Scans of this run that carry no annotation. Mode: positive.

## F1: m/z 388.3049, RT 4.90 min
85.0299 10; 129.0719 5
145.0507 5; 187.1295 5
280.2307 5; 291.2142 5
353.2625 5; 355.2563 5
386.2847 13; 388.3054 100

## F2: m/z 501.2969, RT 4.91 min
107.0879 8; 144.0122 12
157.0985 7; 287.2360 9
305.2495 20; 306.2505 7
380.2581 15; 483.2831 9
484.2763 12; 501.2993 100

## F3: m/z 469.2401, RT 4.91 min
159.0829 21; 184.0773 20
213.1099 20; 287.1605 24
320.2252 23; 361.1625 23
405.1626 21; 467.2652 34
467.3107 50; 469.2392 100

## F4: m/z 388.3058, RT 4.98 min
85.0281 27; 86.0338 17
95.0781 17; 103.0404 25
111.1191 17; 281.1318 17
284.2670 24; 316.1050 19
371.2426 21; 388.3060 100

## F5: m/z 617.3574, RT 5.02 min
167.1451 53; 227.1313 36
231.1342 39; 233.1915 35
249.1844 50; 267.1953 39
269.2038 40; 279.1686 39
355.2042 41; 615.3225 100

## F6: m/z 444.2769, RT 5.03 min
155.9937 29; 165.1275 31
167.1374 31; 229.0318 31
340.3326 35; 409.3000 28
427.3164 33; 442.2968 27
442.3549 50; 444.2763 100

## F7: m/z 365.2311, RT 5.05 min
97.1004 77; 115.1092 77
147.0399 73; 178.1254 75
187.0588 64; 261.1323 70
289.1043 73; 314.9940 66
329.2110 91; 363.2144 100

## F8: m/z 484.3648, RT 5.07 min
85.0336 13; 99.0836 13
150.0982 15; 153.0920 15
159.0804 14; 183.0682 13
278.2241 16; 451.2087 14
481.2219 14; 484.3629 100

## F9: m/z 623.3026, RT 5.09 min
209.0787 15; 211.0931 9
228.1315 10; 415.2383 8
435.1955 8; 437.2097 19
589.3276 9; 621.3361 22
621.3839 16; 623.3038 100

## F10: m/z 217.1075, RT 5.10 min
120.0439 17; 125.0874 24
148.1165 22; 158.1000 21
173.0537 17; 173.0768 22
188.1418 20; 200.1449 43
203.1275 21; 217.1050 100

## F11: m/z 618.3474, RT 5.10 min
189.0306 45; 227.1261 100
245.1370 49; 357.1866 45
391.2003 53; 413.2133 51
583.3037 59; 585.3160 47
615.3289 60; 618.3453 85

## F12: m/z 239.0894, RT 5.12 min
105.0331 19; 107.0715 15
163.0753 15; 177.1355 25
193.1046 16; 200.0625 16
213.1538 18; 221.1178 16
223.1509 15; 239.0885 100

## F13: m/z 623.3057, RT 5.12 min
175.1085 28; 179.0757 37
189.1128 24; 267.2176 24
341.1439 27; 383.1705 23
418.7030 25; 437.2189 41
619.9801 29; 623.3080 100

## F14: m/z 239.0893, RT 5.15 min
109.0629 15; 117.0896 15
159.1205 14; 167.9878 12
181.0501 16; 190.1518 15
195.1436 16; 221.1114 14
228.1161 16; 239.0916 100

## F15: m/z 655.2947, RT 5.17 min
227.1267 6; 268.1461 10
271.1186 6; 413.2116 6
435.2386 6; 493.2236 7
495.3000 6; 652.4069 6
653.3536 14; 655.2934 100

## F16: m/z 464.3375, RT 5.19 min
105.0697 15; 135.0885 12
179.1048 12; 209.1660 14
217.1173 15; 228.1283 18
300.1689 14; 349.1609 14
419.2121 15; 464.3353 100

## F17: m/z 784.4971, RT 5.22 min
179.1418 10; 268.2624 100
269.2643 21; 370.2934 81
371.3249 50; 372.3293 14
393.3140 15; 484.2177 14
504.3189 12; 593.3359 11

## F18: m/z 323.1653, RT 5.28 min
95.0489 19; 130.0421 18
133.0709 20; 151.0742 31
215.1091 18; 230.1270 19
235.1356 19; 307.1930 18
321.2047 19; 323.1672 100

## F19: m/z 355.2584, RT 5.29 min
114.0285 36; 130.0501 76
130.0694 37; 135.1186 42
147.0765 61; 156.0658 36
163.1095 44; 183.1411 37
338.2368 45; 355.2623 100

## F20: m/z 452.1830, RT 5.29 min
125.0962 16; 155.0722 28
236.0741 15; 251.0844 27
273.0640 21; 274.0767 13
300.1173 17; 366.1567 14
430.6752 17; 452.1797 100

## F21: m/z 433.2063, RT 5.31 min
95.0489 36; 111.0476 27
123.0421 34; 124.1225 30
129.0558 39; 155.0673 100
173.0814 99; 217.1067 90
261.1352 34; 431.2296 28

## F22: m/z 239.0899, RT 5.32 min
120.0846 6; 153.0896 12
163.0509 13; 163.0732 20
194.1241 17; 203.0932 13
204.1731 11; 211.1348 11
223.1269 18; 239.0866 100

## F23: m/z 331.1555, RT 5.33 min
148.9904 100; 150.9808 24
167.0027 43; 225.1191 22
241.1349 32; 268.2677 32
277.2279 26; 323.1516 24
329.3134 24; 331.1553 69

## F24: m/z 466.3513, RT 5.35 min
99.0812 10; 100.0863 10
127.1158 7; 139.1180 7
157.1252 8; 184.0858 11
273.2183 8; 291.2794 7
464.3433 9; 466.3521 100

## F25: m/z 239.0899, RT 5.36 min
109.0694 81; 109.1048 81
111.0794 57; 125.0942 54
163.0748 70; 163.1478 38
164.0802 84; 177.1595 84
195.1330 78; 221.1535 100

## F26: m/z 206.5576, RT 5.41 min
105.0339 100; 117.0014 16
132.9766 17; 160.9930 24
178.9736 17; 186.0387 14
195.0436 12; 197.0130 21
198.0197 13; 200.0087 12

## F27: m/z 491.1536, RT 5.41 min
105.0342 18; 149.0609 23
179.0020 8; 215.0224 9
267.0510 8; 334.0959 100
335.0986 19; 371.0760 8
389.0922 9; 475.1052 12

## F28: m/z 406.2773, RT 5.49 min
81.0702 62; 85.0286 79
111.0456 62; 127.1111 92
201.1484 92; 217.1262 67
227.1296 84; 247.2101 80
277.2021 66; 349.2335 100

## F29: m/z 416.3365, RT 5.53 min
133.0634 50; 134.0679 23
183.1382 18; 189.1107 23
227.1320 17; 228.1329 20
229.1409 23; 245.1333 52
399.2394 29; 416.3357 100

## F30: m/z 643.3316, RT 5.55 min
157.1000 12; 227.1267 20
397.2236 9; 415.2179 9
467.2851 9; 474.2980 9
623.3214 9; 623.3705 8
627.3836 9; 643.3307 100

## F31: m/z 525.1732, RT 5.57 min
159.1133 22; 165.0943 33
301.0981 24; 310.1825 22
414.2326 25; 444.8277 22
473.3706 32; 509.3462 22
523.3442 24; 525.1723 100

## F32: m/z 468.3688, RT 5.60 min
137.1313 12; 197.1136 12
211.0952 14; 233.1557 14
249.1482 19; 289.2477 20
308.2736 12; 332.1274 15
465.2784 16; 468.3696 100

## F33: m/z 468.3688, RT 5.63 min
153.0876 29; 162.1118 23
175.1140 24; 239.1289 36
269.2173 34; 297.2476 22
323.1960 25; 341.2842 23
388.6834 28; 468.3678 100

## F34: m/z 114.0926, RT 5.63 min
96.0868 31; 114.0920 100

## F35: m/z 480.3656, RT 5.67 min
95.0510 25; 135.1228 28
155.0651 29; 176.1142 24
200.1416 27; 204.1110 23
274.2682 28; 352.7356 27
450.2840 27; 480.3693 100

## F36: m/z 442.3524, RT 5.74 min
107.0820 13; 119.0874 16
199.1005 13; 207.0892 15
229.1798 13; 269.1845 16
279.2316 14; 347.6858 16
423.3280 21; 442.3514 100

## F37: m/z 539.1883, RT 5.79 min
93.0639 7; 107.0905 7
123.1245 6; 155.1101 6
233.1803 6; 355.2132 7
417.1495 8; 537.3125 9
537.3264 11; 539.1921 100

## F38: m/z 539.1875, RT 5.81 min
203.1053 11; 227.1296 11
234.1816 11; 297.1930 10
353.2389 10; 375.2103 10
379.2096 11; 508.0045 10
537.3416 15; 539.1890 100

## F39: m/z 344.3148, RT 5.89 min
81.0723 23; 95.0862 27
104.0720 37; 105.0381 27
159.1037 24; 163.0765 24
164.0831 26; 240.2330 22
335.2122 28; 344.3143 100

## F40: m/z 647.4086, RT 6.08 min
137.0584 15; 150.1080 14
175.1504 23; 221.1353 14
283.2224 17; 297.2378 18
365.1349 35; 464.2717 14
645.4265 20; 647.4094 100

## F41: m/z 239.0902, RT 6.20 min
117.0898 21; 130.1489 6
163.0774 15; 163.0992 17
169.0841 35; 198.1206 29
199.0692 15; 221.1205 21
223.1358 30; 239.0921 100

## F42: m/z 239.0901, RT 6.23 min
81.0703 10; 101.0608 7
111.0729 7; 123.1195 7
163.0725 6; 164.0825 6
177.1620 8; 178.1255 7
219.2000 6; 239.0916 100

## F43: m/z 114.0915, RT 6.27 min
114.0915 100

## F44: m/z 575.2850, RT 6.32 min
84.0924 15; 179.1183 19
228.1133 14; 230.1574 14
231.0495 16; 323.1903 18
433.2153 15; 455.3321 24
573.3398 46; 575.2847 100

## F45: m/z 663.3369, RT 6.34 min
177.1074 5; 221.1355 4
227.1277 9; 343.2289 4
499.3699 5; 543.3806 12
660.3967 4; 661.3762 4
661.4332 8; 663.3350 100

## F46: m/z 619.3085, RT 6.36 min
95.0877 5; 103.0730 6
193.1605 6; 321.1537 6
466.3140 6; 499.3555 10
500.3765 6; 515.3652 8
540.3661 8; 619.3107 100

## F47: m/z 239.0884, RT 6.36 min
141.0936 15; 163.0767 42
181.0831 17; 198.2250 16
211.1790 15; 222.1234 17
239.0890 100

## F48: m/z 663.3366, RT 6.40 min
95.0511 6; 239.0883 9
365.1393 7; 543.3868 14
544.3853 8; 561.4126 7
583.4383 9; 661.3391 6
661.3901 13; 663.3375 100

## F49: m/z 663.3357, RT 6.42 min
157.0528 8; 193.1270 8
453.2216 8; 543.4090 9
583.3730 8; 611.3288 8
661.3865 7; 661.4596 19
661.5029 10; 663.3387 100

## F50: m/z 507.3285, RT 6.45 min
104.0743 17; 162.9932 15
193.0887 13; 279.2429 15
305.1559 17; 339.2719 15
430.3244 15; 460.1681 15
462.8077 14; 507.3298 100

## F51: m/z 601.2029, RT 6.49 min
133.0858 10; 133.1007 12
233.0776 14; 293.0931 10
332.1550 10; 381.0932 13
409.3019 11; 441.2390 10
599.3638 15; 601.2004 100

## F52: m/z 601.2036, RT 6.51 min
89.0617 7; 133.0883 11
233.0812 9; 381.0937 16
382.0969 9; 415.2552 8
479.1662 13; 596.9866 7
599.3088 14; 601.2056 100

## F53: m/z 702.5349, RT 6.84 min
89.0610 53; 111.1191 32
133.0859 57; 159.0806 32
177.1112 84; 184.0694 31
237.1371 33; 542.6746 39
619.4246 39; 702.5409 100

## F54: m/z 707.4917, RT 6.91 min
184.0722 2; 203.1730 2
393.2506 2; 428.2022 2
475.2660 2; 561.7064 2
627.1413 2; 704.5654 2
705.3995 3; 707.4893 100

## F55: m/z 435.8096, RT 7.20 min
81.0702 43; 113.1350 100
141.1618 42; 177.1073 42
211.1146 36; 233.0667 35
329.6878 36; 404.2654 46
405.7763 42; 417.3387 37

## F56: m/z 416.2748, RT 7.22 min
89.0597 29; 95.0897 25
232.1344 33; 329.2004 24
396.4128 25; 397.4231 70
404.2137 22; 414.3277 100
414.4353 56; 416.2739 27

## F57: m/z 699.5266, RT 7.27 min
99.0470 26; 133.0863 63
184.0732 26; 248.0454 31
311.1993 25; 329.2937 28
419.3676 28; 503.3085 33
620.3704 26; 699.5257 100

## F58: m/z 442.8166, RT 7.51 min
89.0593 75; 107.0744 55
135.0956 45; 175.1480 49
177.1090 48; 254.1420 92
316.1299 48; 329.1855 78
361.3330 65; 424.4506 100

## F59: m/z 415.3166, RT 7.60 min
97.1139 20; 115.0756 21
115.1125 50; 116.8375 14
117.0921 100; 173.1581 36
175.1326 83; 176.1366 18
233.1766 43; 349.2552 15

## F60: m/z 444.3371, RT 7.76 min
101.0967 11; 115.0742 16
115.1131 48; 116.1180 11
117.0920 100; 173.1552 34
175.1337 84; 233.1754 49
291.2182 17; 350.2616 10

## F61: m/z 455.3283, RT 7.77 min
81.0321 20; 99.0812 17
115.1131 78; 117.0916 100
173.1544 93; 174.1559 16
175.1328 77; 231.1962 18
233.1753 43; 291.2170 15

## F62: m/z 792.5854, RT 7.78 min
115.1126 87; 117.0921 73
173.1545 100; 175.1341 56
231.1952 32; 233.1755 49
234.1771 14; 291.2150 20
349.2585 14; 407.3011 14

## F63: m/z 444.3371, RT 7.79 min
101.0968 8; 115.1131 36
117.0917 100; 173.1553 22
174.1570 6; 175.1336 49
176.1350 10; 233.1754 22
234.1805 6; 291.2158 10

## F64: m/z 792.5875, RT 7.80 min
101.0971 15; 115.0752 17
115.1122 78; 117.0925 78
173.1216 15; 173.1541 100
175.1335 63; 231.1948 44
233.1750 54; 291.2186 17

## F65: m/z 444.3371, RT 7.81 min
99.0814 15; 115.1138 50
117.0928 100; 118.0950 13
173.1552 29; 175.1337 90
176.1386 12; 233.1752 45
234.1854 14; 291.2192 15

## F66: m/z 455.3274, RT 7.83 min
115.0795 16; 115.1127 89
116.1170 16; 117.0916 75
173.1541 100; 175.1346 72
176.1372 18; 231.1986 28
233.1741 43; 291.2163 28

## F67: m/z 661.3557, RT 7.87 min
103.0767 6; 115.1114 7
157.1249 6; 273.1685 7
309.2383 9; 329.3194 7
334.3656 7; 541.4077 11
546.3641 8; 661.3560 100

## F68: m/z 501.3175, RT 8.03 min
115.1135 77; 116.1158 46
130.9568 50; 184.1290 50
191.0265 46; 248.0486 50
291.1638 61; 327.3136 44
365.1456 83; 498.4199 100

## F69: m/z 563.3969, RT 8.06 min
81.0316 32; 99.0811 71
115.0751 23; 117.0921 94
157.1230 100; 175.1340 36
233.1734 32; 311.2598 26
389.2927 23; 555.0188 26

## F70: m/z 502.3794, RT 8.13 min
101.0953 11; 115.0760 13
115.1118 76; 117.0922 100
135.1000 12; 173.1544 37
175.1334 74; 176.1366 16
233.1755 36; 291.2161 11

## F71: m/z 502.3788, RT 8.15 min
101.0970 7; 115.0764 12
115.1133 56; 117.0919 100
118.0960 7; 173.1554 48
175.1336 61; 233.1759 37
291.2179 12; 349.2575 5

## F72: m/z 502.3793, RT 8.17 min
101.0973 8; 115.0757 12
115.1126 48; 116.1148 7
117.0920 100; 118.0957 8
173.1547 45; 175.1339 65
233.1758 32; 291.2179 12

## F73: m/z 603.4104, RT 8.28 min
81.0291 6; 109.0735 7
129.1015 7; 157.1025 7
157.1210 13; 240.1180 6
331.2305 7; 545.3361 7
601.4606 6; 603.4077 100

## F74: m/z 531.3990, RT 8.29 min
115.1127 49; 117.0910 100
118.0940 16; 173.1221 14
173.1542 67; 174.1547 18
175.1332 62; 176.1371 14
233.1742 27; 349.2530 18

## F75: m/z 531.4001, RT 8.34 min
101.0970 8; 115.0754 12
115.1134 50; 117.0924 100
118.0962 9; 173.1547 44
175.1340 59; 233.1759 33
291.2177 10; 349.2585 8

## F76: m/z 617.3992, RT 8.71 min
115.1131 100; 117.0927 62
173.1531 77; 175.1329 69
233.1782 41; 247.0448 20
249.0574 28; 367.1453 37
613.9338 23; 617.4047 50

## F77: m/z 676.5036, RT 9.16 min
115.0765 14; 115.1130 70
117.0919 100; 173.1542 77
174.1604 9; 175.1333 77
176.1370 10; 231.1964 15
233.1758 37; 291.2175 19

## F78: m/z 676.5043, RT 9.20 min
115.0767 9; 115.1126 66
117.0923 89; 173.1548 100
174.1578 10; 175.1340 47
231.1970 13; 233.1762 38
291.2170 22; 349.2578 11

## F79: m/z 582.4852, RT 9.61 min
93.0710 19; 95.0883 17
97.0728 12; 130.0828 15
210.1519 13; 334.2698 33
335.2834 13; 364.3027 23
365.2802 16; 582.4882 100

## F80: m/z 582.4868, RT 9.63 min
105.0695 6; 107.0878 6
248.2487 6; 252.2559 5
263.2473 5; 267.2072 6
326.3046 9; 334.2722 13
364.2866 10; 582.4875 100

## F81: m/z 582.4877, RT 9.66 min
142.0763 27; 161.1288 20
232.1976 27; 310.2296 24
334.2412 20; 334.2689 25
446.3188 20; 529.1016 32
580.6332 33; 582.4866 100

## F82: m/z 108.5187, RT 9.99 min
74.9362 14; 89.9636 16
91.0092 20; 91.0928 10
98.0144 100; 100.0184 19
104.0165 20

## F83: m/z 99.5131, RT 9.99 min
74.9304 33; 74.9405 43
79.0014 80; 79.0205 35
88.0033 80; 88.0229 40
91.0111 57; 92.9497 35
97.0102 100; 98.0066 96

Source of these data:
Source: Homo sapiens
MS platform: maXis
Preparation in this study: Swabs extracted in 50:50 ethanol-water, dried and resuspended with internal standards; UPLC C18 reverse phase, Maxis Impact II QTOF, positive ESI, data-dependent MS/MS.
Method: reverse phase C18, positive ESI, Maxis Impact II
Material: skin swab, armpit
Time: Week 10
Clinical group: healthy
Data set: Lululemon clothes study
Accession: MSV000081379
